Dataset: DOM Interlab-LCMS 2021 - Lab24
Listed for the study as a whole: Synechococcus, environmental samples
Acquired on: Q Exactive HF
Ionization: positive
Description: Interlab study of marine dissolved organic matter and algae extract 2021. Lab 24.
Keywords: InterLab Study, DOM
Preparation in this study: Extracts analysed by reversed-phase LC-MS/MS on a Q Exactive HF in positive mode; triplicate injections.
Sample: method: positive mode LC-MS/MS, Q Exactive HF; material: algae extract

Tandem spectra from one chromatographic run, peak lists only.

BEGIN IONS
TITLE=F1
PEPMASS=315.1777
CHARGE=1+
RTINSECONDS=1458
72.0787 22
90.9573 24
116.8786 23
118.0490 26
157.0307 25
168.0578 23
194.7801 29
196.9179 25
210.1493 27
302.9729 25
315.1779 999
END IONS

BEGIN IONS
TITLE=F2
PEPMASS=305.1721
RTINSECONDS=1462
79.8753 37
124.9320 41
135.0567 45
137.1087 46
150.0416 44
174.9385 42
183.1646 46
287.2929 57
305.1729 999
END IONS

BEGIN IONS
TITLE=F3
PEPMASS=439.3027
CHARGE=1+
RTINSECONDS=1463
55.9215 26
55.9231 27
59.0139 27
70.8777 33
122.9370 29
183.0874 35
304.1630 51
304.1787 50
379.2820 165
439.3029 999
END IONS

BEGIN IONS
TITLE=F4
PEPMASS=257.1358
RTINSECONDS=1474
72.8875 30
79.0352 28
84.0649 27
88.0126 28
107.8980 32
217.9657 117
257.1360 999
END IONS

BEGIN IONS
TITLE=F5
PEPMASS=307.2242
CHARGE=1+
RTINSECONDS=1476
107.9803 42
111.9361 48
156.8748 41
186.1311 41
217.7541 123
284.2924 53
307.2249 999
END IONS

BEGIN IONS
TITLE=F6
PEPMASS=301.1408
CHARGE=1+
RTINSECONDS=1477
54.0809 51
61.9605 56
95.0852 57
216.9549 111
216.9672 233
301.1413 999
END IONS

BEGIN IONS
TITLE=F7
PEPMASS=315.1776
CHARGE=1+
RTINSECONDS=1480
55.9208 34
67.9536 34
100.9081 37
105.9728 37
125.0077 39
127.9305 42
183.9367 45
215.0958 328
237.7326 34
248.0869 46
304.1690 145
315.1779 999
END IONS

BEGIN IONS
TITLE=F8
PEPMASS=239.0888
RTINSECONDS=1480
55.9381 45
75.0503 57
81.0704 48
167.0185 53
218.1222 66
239.0892 999
END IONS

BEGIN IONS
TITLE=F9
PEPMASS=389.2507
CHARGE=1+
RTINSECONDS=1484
215.8335 213
227.1267 41
249.8300 35
304.1655 101
304.1842 40
358.6768 32
389.2510 999
END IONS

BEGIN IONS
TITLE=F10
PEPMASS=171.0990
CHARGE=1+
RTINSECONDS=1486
51.9101 29
54.8939 23
74.9235 22
83.0857 34
89.0709 47
93.0699 34
100.9423 29
107.0856 37
125.0962 40
135.0804 31
135.1171 34
153.0909 33
154.0863 60
171.0993 999
END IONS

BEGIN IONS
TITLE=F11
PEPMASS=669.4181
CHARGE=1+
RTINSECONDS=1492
81.9664 43
114.8734 42
166.0489 45
215.1958 336
304.1705 153
308.9008 41
313.2743 79
355.0123 42
413.1790 64
441.3728 43
497.3083 156
669.4186 999
END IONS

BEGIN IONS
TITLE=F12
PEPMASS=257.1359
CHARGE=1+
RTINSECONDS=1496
62.8878 28
82.9466 25
85.0995 31
122.9299 28
123.1526 32
138.0728 31
213.9103 31
257.1360 999
END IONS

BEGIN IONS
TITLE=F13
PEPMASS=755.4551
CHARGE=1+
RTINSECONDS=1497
79.8707 19
83.9367 41
83.9392 27
85.9266 21
114.8767 22
116.9282 18
166.8920 21
248.2725 19
281.1360 154
304.1588 23
497.3069 211
499.2149 98
661.8979 22
662.9536 24
755.4547 999
END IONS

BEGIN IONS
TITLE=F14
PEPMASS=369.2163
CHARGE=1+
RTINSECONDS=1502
132.1700 77
150.1056 92
207.0994 86
217.8569 151
227.1535 89
287.3260 82
304.1584 154
304.1765 125
327.0781 88
333.2403 999
369.2179 541
END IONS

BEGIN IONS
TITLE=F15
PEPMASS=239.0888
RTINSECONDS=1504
51.9999 52
209.0223 60
211.2284 49
216.9170 48
239.0896 999
END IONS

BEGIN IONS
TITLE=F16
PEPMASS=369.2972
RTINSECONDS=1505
193.1199 59
207.0993 135
217.0093 44
333.2400 999
369.2975 896
END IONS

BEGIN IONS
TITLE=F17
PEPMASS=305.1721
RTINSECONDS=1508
101.0258 32
102.8981 29
112.0573 35
130.1568 29
145.8265 31
215.0828 37
305.1728 999
END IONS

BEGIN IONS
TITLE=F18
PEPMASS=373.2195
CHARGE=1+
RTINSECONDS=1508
91.0573 85
93.0544 36
104.8997 26
105.0552 32
109.9717 33
196.8813 36
216.9783 132
264.7640 29
265.2344 31
287.0071 54
287.7630 31
304.1617 42
335.2559 239
357.0674 66
373.2198 999
END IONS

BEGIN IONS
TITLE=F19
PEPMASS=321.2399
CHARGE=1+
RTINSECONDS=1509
53.9956 48
126.9736 64
138.0065 55
247.9560 57
321.2399 999
END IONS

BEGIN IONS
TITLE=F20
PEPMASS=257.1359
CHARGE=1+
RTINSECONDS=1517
78.0665 19
85.0107 17
257.1361 999
END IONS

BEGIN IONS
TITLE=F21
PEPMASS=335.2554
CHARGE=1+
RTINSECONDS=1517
68.9060 27
71.9591 33
78.9372 32
106.9626 32
170.0045 34
304.1704 62
335.2558 999
END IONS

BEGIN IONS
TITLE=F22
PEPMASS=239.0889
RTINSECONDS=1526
53.9814 38
55.9280 34
64.8996 37
75.9690 35
116.9071 36
239.0893 999
END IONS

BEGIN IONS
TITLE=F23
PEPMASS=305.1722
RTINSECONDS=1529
59.9280 43
70.9238 42
128.8994 53
131.1409 51
159.9297 48
189.9285 52
209.0309 51
262.7366 53
275.0764 53
301.2666 58
303.1226 53
305.1730 999
END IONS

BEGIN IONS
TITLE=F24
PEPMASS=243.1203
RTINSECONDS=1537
66.0868 32
193.2335 34
202.0145 35
243.1206 999
END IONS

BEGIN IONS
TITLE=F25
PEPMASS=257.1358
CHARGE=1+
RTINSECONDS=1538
229.9501 45
257.1362 999
END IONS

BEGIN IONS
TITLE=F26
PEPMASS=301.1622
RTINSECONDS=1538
78.9196 76
197.2529 72
205.8598 85
301.1621 999
END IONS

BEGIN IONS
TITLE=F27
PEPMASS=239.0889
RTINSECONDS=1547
57.0701 90
69.0703 54
71.0856 166
81.0699 162
83.0853 53
85.1013 89
95.0854 172
109.1011 91
150.9837 52
183.1284 50
188.9983 52
198.0947 56
212.8145 56
231.9536 52
239.0898 999
END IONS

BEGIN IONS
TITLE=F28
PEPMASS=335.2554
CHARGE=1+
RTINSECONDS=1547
81.8765 55
83.0855 53
108.8682 72
180.1777 69
216.9880 286
286.7277 67
304.1583 82
304.1762 117
335.2554 999
END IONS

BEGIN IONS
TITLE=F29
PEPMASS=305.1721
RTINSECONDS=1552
84.8912 65
87.0411 55
92.0979 62
92.9850 57
215.1122 450
305.1730 999
END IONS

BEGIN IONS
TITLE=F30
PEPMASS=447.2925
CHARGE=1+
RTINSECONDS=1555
91.0575 80
167.0558 62
181.9205 45
188.8119 48
197.9250 48
217.1116 50
217.1225 179
244.9576 45
304.1699 103
359.0282 129
429.0895 77
447.2924 999
END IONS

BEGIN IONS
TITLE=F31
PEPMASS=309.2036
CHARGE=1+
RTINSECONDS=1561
59.0494 265
109.0196 68
117.0911 121
141.8281 76
207.8819 72
215.8990 96
238.2573 82
277.2160 133
304.1654 257
309.2038 999
END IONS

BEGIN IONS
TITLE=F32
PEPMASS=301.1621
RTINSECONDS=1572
55.9308 52
64.9635 57
91.9308 67
213.8961 64
280.0609 62
301.1622 999
END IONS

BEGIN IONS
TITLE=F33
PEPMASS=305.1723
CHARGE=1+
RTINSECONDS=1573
52.9510 46
78.0154 54
233.2294 62
305.1731 999
END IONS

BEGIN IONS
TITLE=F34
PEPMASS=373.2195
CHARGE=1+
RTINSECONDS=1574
107.0385 32
135.0768 37
217.2606 58
217.2736 115
251.7527 34
304.1714 74
373.2197 999
END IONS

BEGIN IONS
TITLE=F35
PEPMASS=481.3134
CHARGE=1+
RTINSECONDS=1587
51.0390 56
64.0958 60
74.9290 63
102.1327 70
104.1383 55
136.9600 68
219.1634 75
219.1738 138
259.9089 58
264.8182 68
421.2927 260
481.3140 999
END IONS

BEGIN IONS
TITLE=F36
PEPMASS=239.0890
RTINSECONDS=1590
163.0752 72
215.2485 414
218.0400 62
222.9801 59
239.0897 999
END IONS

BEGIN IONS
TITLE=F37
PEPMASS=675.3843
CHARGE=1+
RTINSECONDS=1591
140.8781 59
205.9757 61
243.8718 63
251.1754 71
313.2738 92
419.1433 148
497.3076 280
503.4094 60
675.3854 999
END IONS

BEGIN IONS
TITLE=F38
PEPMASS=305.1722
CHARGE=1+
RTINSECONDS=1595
100.0281 61
108.0382 66
218.8218 90
218.8322 90
234.7810 65
305.1725 999
END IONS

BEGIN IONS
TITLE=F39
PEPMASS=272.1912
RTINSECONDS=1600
51.0219 40
63.9190 38
121.8582 39
150.9983 43
215.2669 273
250.7526 45
272.1911 999
END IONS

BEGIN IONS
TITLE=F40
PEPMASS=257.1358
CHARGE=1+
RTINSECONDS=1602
65.9377 23
66.9230 23
111.8829 28
142.9122 26
162.0291 25
162.0990 26
208.2386 28
223.9843 27
257.1361 999
END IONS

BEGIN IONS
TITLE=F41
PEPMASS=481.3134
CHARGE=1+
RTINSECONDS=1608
57.0476 53
62.0737 54
82.9981 60
100.0649 66
162.0402 72
184.0455 73
219.1637 87
219.1747 136
231.0645 65
269.1801 62
304.1726 82
372.4099 75
421.2918 268
481.3140 999
END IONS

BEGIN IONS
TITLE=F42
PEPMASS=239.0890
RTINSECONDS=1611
62.0051 47
114.9997 44
184.0714 55
237.0802 59
239.0897 999
END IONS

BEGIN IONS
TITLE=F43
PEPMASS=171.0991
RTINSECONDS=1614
69.0700 63
72.0444 39
83.0377 33
83.0856 64
89.0709 78
97.1014 37
107.0855 42
116.9265 39
125.0956 61
171.0992 999
END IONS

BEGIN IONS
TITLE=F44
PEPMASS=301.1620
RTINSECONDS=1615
76.9936 49
106.0204 61
110.0924 62
125.8973 63
139.9722 54
201.1991 65
218.7491 152
218.7604 57
255.1566 68
301.1619 999
END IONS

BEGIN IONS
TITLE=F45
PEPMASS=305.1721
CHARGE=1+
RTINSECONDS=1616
145.0603 65
171.0997 75
201.7862 57
261.7930 64
297.9048 61
305.1722 999
END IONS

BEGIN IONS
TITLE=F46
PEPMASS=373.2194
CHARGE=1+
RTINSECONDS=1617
118.8397 38
125.9245 35
144.1726 38
211.0715 37
224.0591 40
304.1650 45
373.2190 999
END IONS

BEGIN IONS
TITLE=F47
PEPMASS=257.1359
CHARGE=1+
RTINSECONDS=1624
52.0777 22
59.9218 27
161.1853 29
195.8453 27
196.2124 31
222.8336 29
257.1362 999
END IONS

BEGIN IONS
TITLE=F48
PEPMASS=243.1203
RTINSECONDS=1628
57.0701 48
71.0856 71
74.0035 41
84.9367 37
91.9881 41
103.0753 121
117.0910 41
133.1014 45
150.1957 41
183.9543 39
230.2262 43
236.9474 44
243.1205 999
END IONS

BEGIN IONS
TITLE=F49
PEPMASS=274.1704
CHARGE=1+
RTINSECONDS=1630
53.9561 50
66.0336 52
160.8134 51
216.9257 54
274.1703 999
END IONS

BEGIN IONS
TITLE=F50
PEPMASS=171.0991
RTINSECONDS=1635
55.0545 33
69.0700 54
73.0328 24
82.0441 25
83.0855 51
89.0710 83
91.0978 27
93.0699 36
107.0854 36
111.0806 43
125.0959 69
135.1166 30
153.0909 66
154.0864 66
168.0054 30
171.0992 999
END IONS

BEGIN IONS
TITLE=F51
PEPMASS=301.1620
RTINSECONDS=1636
62.0937 55
71.9112 61
88.8719 58
99.8934 60
137.0328 72
190.1815 84
196.1009 85
218.7565 151
229.7901 70
288.1123 66
301.1620 999
END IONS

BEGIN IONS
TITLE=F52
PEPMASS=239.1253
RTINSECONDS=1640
54.9188 133
68.0390 191
131.8314 227
144.8772 184
215.7731 364
215.7860 728
239.1259 999
END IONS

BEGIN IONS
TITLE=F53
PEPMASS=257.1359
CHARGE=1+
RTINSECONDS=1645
65.0362 26
82.0377 27
257.1360 999
END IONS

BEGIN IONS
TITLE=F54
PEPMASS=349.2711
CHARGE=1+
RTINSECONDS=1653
54.0551 33
57.0076 29
72.1047 35
84.9195 31
100.0797 37
105.1227 41
164.9922 42
184.9697 34
216.9331 171
268.8795 35
304.1680 68
309.8136 48
341.0930 37
349.2713 999
END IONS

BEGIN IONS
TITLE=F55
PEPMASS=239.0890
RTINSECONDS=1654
60.0617 56
61.0606 62
103.0826 71
239.0900 999
END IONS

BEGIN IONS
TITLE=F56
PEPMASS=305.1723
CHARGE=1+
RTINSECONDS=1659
67.0042 43
241.1780 53
305.1732 999
END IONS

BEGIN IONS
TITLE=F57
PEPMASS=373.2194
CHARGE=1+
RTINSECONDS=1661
59.8999 29
71.0476 31
135.9541 35
170.0136 42
227.0233 34
304.1677 101
373.2195 999
END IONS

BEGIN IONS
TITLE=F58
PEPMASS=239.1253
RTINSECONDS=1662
157.8826 151
215.7823 999
239.1259 792
END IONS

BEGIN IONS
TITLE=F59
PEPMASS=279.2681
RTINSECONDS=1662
57.0702 64
149.0233 999
167.0336 45
217.0504 140
279.2675 53
END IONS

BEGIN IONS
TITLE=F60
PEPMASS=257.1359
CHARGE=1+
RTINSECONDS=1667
138.8430 33
141.0090 36
170.0616 34
215.0521 162
215.0651 142
215.2559 38
257.1361 999
END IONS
